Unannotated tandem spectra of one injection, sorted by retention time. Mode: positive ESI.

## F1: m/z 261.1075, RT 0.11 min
105.0336: 8; 130.9770: 7; 143.0826: 6; 178.9630: 11; 183.1022: 8; 196.9154: 6; 209.9596: 6; 211.1272: 11; 220.8627: 7; 225.0306: 7; 237.0176: 7; 256.9368: 8; 259.0868: 5; 261.1089: 100

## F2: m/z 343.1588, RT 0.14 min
105.0291: 23; 106.0361: 8; 163.0728: 100; 164.0780: 15; 251.9415: 4; 274.9110: 4; 283.0143: 5; 285.1500: 4; 291.2108: 6

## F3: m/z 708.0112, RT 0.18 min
232.9256: 6; 344.0512: 8; 346.2890: 9; 349.9525: 8; 364.9243: 6; 380.8974: 6; 399.0800: 7; 415.9805: 9; 418.8643: 6; 504.0135: 7; 507.1982: 6; 515.9758: 6; 517.9966: 9; 562.0184: 10; 583.1383: 9; 602.0230: 51; 605.4863: 7; 616.2434: 6; 618.5052: 6; 643.8093: 10; 644.0002: 9; 649.3646: 7; 656.4871: 7; 690.0050: 18; 705.9799: 66; 706.0837: 13; 706.5017: 6; 708.0083: 100

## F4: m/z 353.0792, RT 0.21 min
90.9728: 19; 174.9377: 12; 198.9978: 15; 203.0088: 13; 203.0510: 100; 207.0283: 14; 218.9547: 20; 218.9853: 24; 219.0263: 34; 232.9284: 29; 234.9422: 19; 240.9910: 15; 244.9779: 20; 246.9871: 14; 250.9414: 19; 264.0772: 15; 272.0698: 18; 278.0269: 13; 282.0031: 12; 288.9327: 15; 299.9571: 13; 305.9753: 16; 320.9516: 12; 322.9924: 18; 328.9726: 12; 351.0087: 13; 351.1216: 12; 353.0769: 94

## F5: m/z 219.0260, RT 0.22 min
82.9760: 1; 84.0757: 1; 84.9532: 2; 110.9761: 2; 116.9844: 2; 128.9995: 2; 130.0451: 2; 147.0125: 3; 149.0069: 1; 149.9852: 1; 154.0189: 2; 155.0282: 3; 155.9979: 1; 160.0494: 2; 161.0251: 4; 162.0361: 2; 167.0281: 2; 170.0352: 2; 174.1087: 1; 177.0061: 5; 182.0262: 1; 183.0115: 3; 185.0415: 2; 188.9825: 2; 191.0368: 11; 200.0426: 21; 209.0466: 6; 219.0269: 100

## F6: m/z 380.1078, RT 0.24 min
191.0385: 9; 200.0433: 88; 201.0474: 6; 203.0515: 100; 209.0476: 8; 290.0768: 30

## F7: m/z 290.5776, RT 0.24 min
155.0260: 5; 161.0273: 5; 170.0332: 7; 182.0334: 5; 191.0381: 30; 200.0434: 100; 209.0486: 18

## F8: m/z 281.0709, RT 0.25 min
86.0272: 6; 102.0516: 10; 127.0333: 9; 130.0826: 11; 145.0445: 6; 147.0336: 6; 153.0397: 8; 155.0190: 9; 156.0427: 8; 158.9949: 5; 159.0368: 8; 174.0414: 9; 174.0612: 5; 183.0466: 26; 185.0290: 7; 191.0383: 5; 192.0553: 100; 193.0519: 14; 200.0422: 39; 201.0605: 6; 203.0389: 5; 216.1197: 23; 219.0172: 15; 244.1209: 13; 262.1278: 52; 263.0566: 7; 272.0637: 7; 281.0690: 29

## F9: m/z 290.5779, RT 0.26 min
127.0356: 6; 155.0261: 6; 191.0373: 16; 200.0443: 100; 201.0478: 5; 209.0470: 20

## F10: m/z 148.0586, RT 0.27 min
84.0399: 26; 102.0513: 64; 130.0473: 92; 148.0578: 100

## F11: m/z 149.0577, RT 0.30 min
84.0410: 8; 85.0012: 2; 85.0319: 2; 93.0135: 3; 102.0514: 12; 103.0398: 3; 103.0575: 2; 105.0299: 9; 107.0510: 3; 112.0840: 3; 128.0212: 2; 130.0483: 8; 130.9627: 2; 132.1038: 2; 149.0570: 100

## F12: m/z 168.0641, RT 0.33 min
81.0681: 3; 84.9533: 4; 95.0644: 2; 107.0772: 3; 113.0156: 3; 124.0060: 2; 134.0548: 3; 136.0241: 3; 142.0172: 5; 143.9923: 2; 144.1044: 3; 150.0526: 2; 157.0178: 4; 168.0644: 100

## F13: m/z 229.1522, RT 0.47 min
83.0453: 4; 105.0287: 3; 124.0357: 3; 126.0525: 5; 131.0684: 2; 138.0504: 3; 140.0584: 3; 142.0818: 2; 149.0582: 10; 158.9838: 3; 166.0508: 5; 167.0605: 2; 168.1049: 3; 168.1725: 3; 170.0650: 2; 171.0540: 2; 178.0537: 2; 179.9454: 2; 181.9463: 2; 184.0566: 18; 185.0590: 4; 186.0650: 3; 204.9619: 5; 210.1509: 3; 220.0035: 3; 223.0456: 2; 224.9917: 2; 229.1547: 100

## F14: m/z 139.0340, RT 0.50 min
84.0389: 4; 100.0246: 9; 109.0268: 6; 112.0040: 4; 125.0326: 6; 127.0114: 10; 128.0214: 6; 136.0244: 8; 139.0341: 100

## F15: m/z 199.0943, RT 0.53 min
85.0232: 9; 99.0355: 10; 112.0339: 23; 117.0225: 14; 126.0533: 33; 132.0183: 17; 139.0042: 13; 139.0489: 22; 142.0474: 9; 152.0397: 33; 159.9510: 18; 162.0585: 16; 177.0361: 18; 182.1185: 12; 187.9768: 15; 191.0163: 18; 197.1345: 13; 199.0954: 100

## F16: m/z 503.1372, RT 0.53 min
100.9640: 4; 173.0430: 6; 192.9673: 4; 199.0989: 7; 228.0946: 5; 241.0442: 5; 271.1180: 5; 280.0334: 6; 282.0109: 4; 285.0974: 6; 293.0548: 6; 312.0821: 5; 326.0926: 6; 335.0068: 7; 337.1202: 7; 339.1145: 5; 340.0746: 16; 341.0856: 7; 346.0104: 6; 357.1219: 5; 384.9810: 6; 386.0838: 5; 387.1679: 5; 416.9399: 6; 451.0717: 5; 500.1972: 5; 501.1547: 6; 503.1373: 100

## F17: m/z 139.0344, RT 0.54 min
84.0383: 7; 113.0327: 7; 126.0345: 20; 134.9411: 4; 134.9893: 5; 139.0345: 100

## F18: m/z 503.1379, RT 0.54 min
129.0603: 6; 142.9355: 4; 144.0544: 4; 149.0543: 7; 183.0551: 7; 185.0361: 4; 213.0692: 5; 233.0698: 5; 251.9912: 4; 275.0573: 5; 300.0047: 4; 303.0865: 5; 317.1026: 4; 331.1209: 7; 341.0879: 27; 342.0859: 11; 353.0730: 4; 365.1459: 6; 368.0605: 4; 383.1006: 3; 384.1916: 3; 390.0977: 4; 414.9868: 4; 420.9222: 4; 426.9301: 4; 450.8400: 5; 501.0963: 4; 503.1383: 100

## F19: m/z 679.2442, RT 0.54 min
325.0700: 4; 337.1058: 69; 338.1103: 14; 363.0273: 4; 365.1393: 100; 366.1458: 28; 367.1394: 6; 382.0146: 5; 398.0640: 6; 404.6916: 22; 413.1316: 4; 415.1135: 6; 432.1597: 7; 437.1648: 5; 480.0564: 5; 482.1987: 8; 506.1247: 5; 516.0215: 5; 520.7922: 5; 533.0196: 6; 536.0468: 4; 560.5991: 5; 572.1278: 5; 613.9695: 6

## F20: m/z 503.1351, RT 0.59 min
166.0785: 6; 180.0788: 5; 205.0343: 7; 206.9875: 8; 211.0614: 6; 215.9982: 10; 217.0384: 7; 219.0277: 7; 230.1155: 6; 235.0572: 6; 253.0723: 8; 263.9062: 6; 265.0183: 7; 271.0968: 7; 282.1017: 5; 312.9984: 7; 325.0806: 15; 341.0620: 6; 341.0878: 11; 342.0912: 11; 355.1627: 6; 383.9891: 8; 393.0493: 9; 417.0804: 5; 423.0708: 6; 432.4537: 6; 501.1416: 6; 503.1376: 100

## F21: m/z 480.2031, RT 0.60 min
120.0779: 38; 121.0823: 4; 129.0485: 6; 157.0455: 8; 166.0844: 100; 167.0882: 8; 176.9850: 4; 191.0845: 5; 217.0419: 4; 233.0794: 5; 239.1324: 4; 241.0469: 5; 259.0776: 4; 261.0995: 4; 264.0840: 5; 275.8502: 8; 283.0740: 6; 295.0735: 5; 298.0996: 5; 325.1157: 5; 331.0805: 6; 337.1043: 28; 337.9364: 6; 372.2462: 7; 382.1077: 6; 383.2214: 5

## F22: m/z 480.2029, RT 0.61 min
120.0787: 21; 131.0473: 4; 166.0854: 100; 167.0867: 15; 181.0518: 4; 213.0002: 5; 239.1085: 5; 244.0080: 5; 267.0588: 5; 274.1096: 5; 335.0575: 4; 337.1053: 25; 338.1056: 8; 365.1419: 5; 398.1362: 5; 432.0287: 5

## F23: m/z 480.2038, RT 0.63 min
120.0774: 28; 141.0490: 4; 145.0463: 5; 149.0544: 6; 166.0862: 100; 167.0905: 13; 227.0849: 6; 251.0264: 5; 255.0372: 7; 295.0743: 5; 305.1476: 4; 316.9660: 6; 321.1219: 6; 337.1074: 30; 345.2128: 6; 364.0413: 4; 427.1147: 4

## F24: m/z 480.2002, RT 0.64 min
120.0777: 45; 121.0820: 6; 131.0456: 5; 149.0574: 11; 150.0652: 7; 157.0685: 6; 166.0845: 100; 167.0367: 4; 167.0903: 13; 219.0159: 4; 231.0022: 5; 233.0760: 4; 253.0443: 7; 254.9110: 4; 257.1156: 6; 307.0562: 6; 309.1392: 6; 337.1005: 16; 338.1091: 14; 375.0560: 6; 380.3666: 4; 458.9106: 8

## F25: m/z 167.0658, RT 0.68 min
84.9556: 10; 95.0889: 4; 120.0782: 100; 121.0817: 20; 131.0500: 4; 149.0585: 6; 167.0659: 9

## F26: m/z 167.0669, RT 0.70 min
85.0233: 5; 103.0524: 4; 107.0453: 10; 119.9488: 5; 120.0779: 100; 121.0824: 30; 125.9830: 8; 131.0468: 6; 139.0608: 6; 140.0246: 7; 144.0000: 5; 146.0330: 6; 162.0009: 7; 167.0663: 38

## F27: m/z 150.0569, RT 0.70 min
91.0388: 25; 105.0325: 93; 106.0363: 20; 117.0318: 23; 122.0162: 24; 126.0230: 18; 150.0601: 100

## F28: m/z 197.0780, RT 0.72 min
109.0193: 7; 112.0316: 4; 128.0253: 6; 133.0253: 12; 137.0510: 6; 148.9974: 7; 153.0905: 8; 170.9113: 9; 174.9781: 12; 177.9590: 5; 178.0158: 6; 179.0732: 7; 197.0806: 100

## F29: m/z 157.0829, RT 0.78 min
93.0677: 5; 97.0276: 7; 99.0131: 5; 99.0391: 26; 113.9594: 4; 116.9735: 7; 124.9992: 8; 128.9482: 11; 134.0408: 8; 135.9372: 5; 139.0354: 5; 139.0780: 5; 141.0530: 5; 141.0844: 10; 144.9660: 6; 146.9641: 6; 157.0826: 100

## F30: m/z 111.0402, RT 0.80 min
93.0560: 7; 111.0412: 100

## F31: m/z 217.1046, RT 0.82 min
84.9554: 5; 97.0634: 4; 105.0275: 15; 136.0616: 6; 146.0413: 7; 152.9997: 5; 154.9388: 5; 165.0240: 7; 165.9967: 6; 170.9916: 5; 179.0053: 13; 181.0690: 6; 201.0403: 9; 215.0175: 6; 217.1033: 100

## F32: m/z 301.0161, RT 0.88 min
105.0680: 4; 115.0727: 4; 137.0592: 5; 157.0864: 7; 162.0753: 5; 185.0792: 13; 186.0895: 30; 202.1070: 6; 204.0297: 12; 221.0180: 4; 221.0602: 100; 222.0587: 16; 223.0534: 9; 223.0943: 4; 223.1519: 7; 235.1170: 5; 301.0157: 12

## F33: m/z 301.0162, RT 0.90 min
185.0760: 8; 186.0856: 4; 202.1050: 5; 204.0379: 4; 221.0571: 100; 222.0598: 19; 223.0554: 21; 301.0167: 12

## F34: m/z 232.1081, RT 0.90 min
81.0395: 52; 105.0325: 35; 123.0727: 26; 138.0038: 27; 153.0511: 33; 155.0363: 29; 162.1221: 23; 163.0778: 27; 169.0761: 29; 173.0834: 24; 181.0419: 22; 187.0306: 41; 188.1196: 100; 196.9886: 24; 198.0141: 33; 205.9552: 41; 209.0277: 24; 211.0574: 37; 215.0867: 21; 216.1201: 22; 223.0527: 37; 225.0702: 21; 232.1091: 62

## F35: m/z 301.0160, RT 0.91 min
185.0823: 9; 186.0895: 14; 221.0586: 100; 222.0614: 15; 223.0542: 13; 301.0163: 16

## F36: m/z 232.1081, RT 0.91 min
84.9546: 25; 95.0540: 45; 125.0173: 41; 155.0689: 43; 158.1116: 24; 158.9408: 22; 168.9822: 36; 173.0953: 32; 181.0628: 33; 184.0717: 25; 188.1179: 100; 189.0602: 53; 191.0314: 22; 208.9767: 26; 213.9174: 26; 215.0169: 28; 215.1363: 24; 223.0590: 42; 230.1385: 26; 232.1051: 54

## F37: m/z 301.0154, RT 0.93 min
185.0822: 7; 186.0873: 14; 204.0333: 5; 221.0584: 100; 222.0611: 11; 223.0573: 13; 301.0135: 19

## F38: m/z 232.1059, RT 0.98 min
95.0558: 21; 97.9881: 17; 98.9842: 31; 111.0538: 25; 116.0003: 28; 141.0939: 30; 163.0044: 22; 167.0691: 21; 176.0951: 25; 188.1188: 100; 191.0591: 34; 197.0897: 24; 203.0854: 21; 209.0035: 25; 209.0564: 50; 214.1478: 17; 215.0197: 19; 221.0558: 47; 223.0562: 45; 224.0574: 17; 224.0808: 26; 232.1064: 29

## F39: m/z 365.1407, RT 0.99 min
115.0342: 2; 175.0101: 1; 176.8962: 1; 191.0584: 3; 192.9123: 2; 205.0307: 2; 219.0530: 3; 227.0124: 2; 230.0656: 2; 233.0812: 10; 237.0857: 2; 241.0163: 2; 243.0970: 6; 257.0190: 2; 265.0201: 1; 275.0778: 1; 294.9769: 2; 346.2452: 1; 363.2311: 2; 365.1375: 100

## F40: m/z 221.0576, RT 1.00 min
74.9723: 8; 130.9644: 8; 142.0512: 7; 154.0713: 8; 159.0248: 8; 159.0950: 6; 176.0819: 7; 176.1062: 13; 177.1618: 10; 179.0032: 8; 185.0785: 18; 186.0931: 19; 190.9628: 9; 197.0107: 7; 198.9871: 7; 204.1044: 8; 208.0536: 5; 214.9332: 8; 215.0147: 7; 221.0587: 100

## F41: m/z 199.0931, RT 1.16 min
111.0468: 9; 111.1099: 6; 112.0256: 6; 116.1031: 6; 128.0308: 7; 128.9507: 5; 139.0737: 9; 139.9573: 4; 141.0494: 5; 144.0380: 6; 146.9943: 6; 152.0343: 6; 153.0849: 7; 158.9524: 5; 159.9639: 5; 161.1818: 3; 163.0759: 6; 174.9787: 7; 176.9718: 11; 177.0217: 6; 181.0813: 5; 181.1199: 4; 187.0704: 5; 190.9617: 4; 196.0620: 5; 199.0925: 100

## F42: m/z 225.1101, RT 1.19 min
137.0860: 6; 143.9554: 6; 149.0571: 6; 153.0236: 8; 159.9664: 12; 161.0767: 6; 162.0858: 9; 166.0487: 13; 169.1216: 7; 177.0937: 13; 179.1050: 7; 184.0018: 6; 190.0167: 7; 200.9949: 9; 205.0365: 5; 206.0472: 9; 206.0816: 74; 207.0621: 8; 207.0859: 5; 209.0450: 6; 209.1559: 7; 219.8747: 7; 225.1074: 100

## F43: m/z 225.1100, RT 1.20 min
105.0301: 15; 135.0767: 6; 137.0848: 6; 141.0888: 6; 149.0106: 6; 154.9400: 6; 161.1054: 6; 162.0897: 8; 178.0481: 8; 181.0916: 7; 183.0899: 6; 189.0096: 6; 190.9671: 7; 201.0618: 8; 205.0383: 8; 205.9329: 6; 206.0341: 7; 206.0802: 66; 209.1560: 6; 213.0584: 11; 214.0818: 9; 218.0724: 9; 225.1136: 100

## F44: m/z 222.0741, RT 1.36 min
99.0405: 15; 105.0294: 11; 107.0803: 16; 113.0599: 10; 150.0275: 15; 182.9442: 13; 185.0829: 11; 186.0903: 100; 187.0910: 10; 204.0585: 13; 218.9890: 13; 222.0746: 10

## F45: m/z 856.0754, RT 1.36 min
233.0766: 60; 234.0738: 5; 235.0589: 100; 241.1413: 7; 300.8321: 5; 437.0236: 7; 438.5266: 5; 459.4970: 6; 481.8524: 7; 499.9765: 5; 539.1231: 5; 549.9115: 5; 552.7392: 5; 560.4812: 5; 564.5805: 6; 591.5644: 5; 597.2279: 6; 609.8234: 5; 620.9857: 6; 622.0412: 5; 623.0391: 4; 629.0469: 4; 644.0071: 39; 644.1152: 9; 645.0149: 7; 664.9940: 6; 678.9554: 6; 685.2054: 5

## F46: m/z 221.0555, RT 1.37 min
105.0326: 5; 151.0385: 7; 162.9237: 4; 179.1113: 6; 185.0813: 4; 186.0888: 34; 195.0192: 4; 204.0449: 4; 204.0647: 4; 215.0184: 3; 221.0588: 100

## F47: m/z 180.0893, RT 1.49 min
109.0972: 5; 125.0905: 8; 129.0224: 8; 133.0609: 5; 136.0644: 4; 143.1050: 11; 144.0648: 6; 145.0701: 6; 151.0766: 5; 154.9991: 4; 159.0866: 4; 171.0841: 100; 180.0883: 79

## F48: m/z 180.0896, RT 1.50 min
143.1081: 7; 144.0604: 5; 147.0388: 4; 150.0781: 5; 152.0703: 4; 155.0703: 4; 159.0844: 5; 162.0745: 9; 168.0453: 6; 171.0859: 100; 175.8181: 5; 180.0907: 62

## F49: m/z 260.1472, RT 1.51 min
125.0903: 9; 126.0929: 4; 129.0209: 5; 133.1021: 6; 143.1042: 42; 144.0589: 6; 144.1085: 12; 163.0320: 6; 170.1202: 5; 171.0848: 57; 178.0399: 5; 180.0887: 100; 181.0359: 5; 199.0628: 8; 210.0532: 4; 217.0716: 25; 223.0511: 4; 231.0808: 9; 235.0926: 7

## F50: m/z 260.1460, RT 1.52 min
143.1048: 24; 171.0833: 51; 173.0797: 5; 175.9752: 4; 180.0899: 100; 181.0603: 4; 181.0901: 9; 182.0890: 6; 199.0651: 13; 215.0357: 6; 217.0731: 19; 235.0824: 9; 243.0280: 6; 250.1072: 5

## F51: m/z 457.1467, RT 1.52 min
127.0331: 7; 143.1109: 4; 183.0970: 5; 221.0684: 5; 255.0118: 4; 263.0789: 6; 267.0613: 5; 279.0169: 5; 281.0272: 4; 295.0526: 11; 297.0347: 52; 297.1236: 6; 298.0463: 6; 299.0405: 5; 313.0593: 5; 315.0424: 100; 316.0013: 4; 316.0516: 7; 320.0323: 5; 347.0659: 6; 367.0451: 5; 437.9753: 6; 457.1453: 5

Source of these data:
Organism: Homo sapiens
Instrument: maXis
Study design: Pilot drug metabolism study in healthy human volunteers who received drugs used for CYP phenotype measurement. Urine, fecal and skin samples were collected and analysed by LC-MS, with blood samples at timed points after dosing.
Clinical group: healthy
Material: skin
Title: DrugMetabolism
Accession: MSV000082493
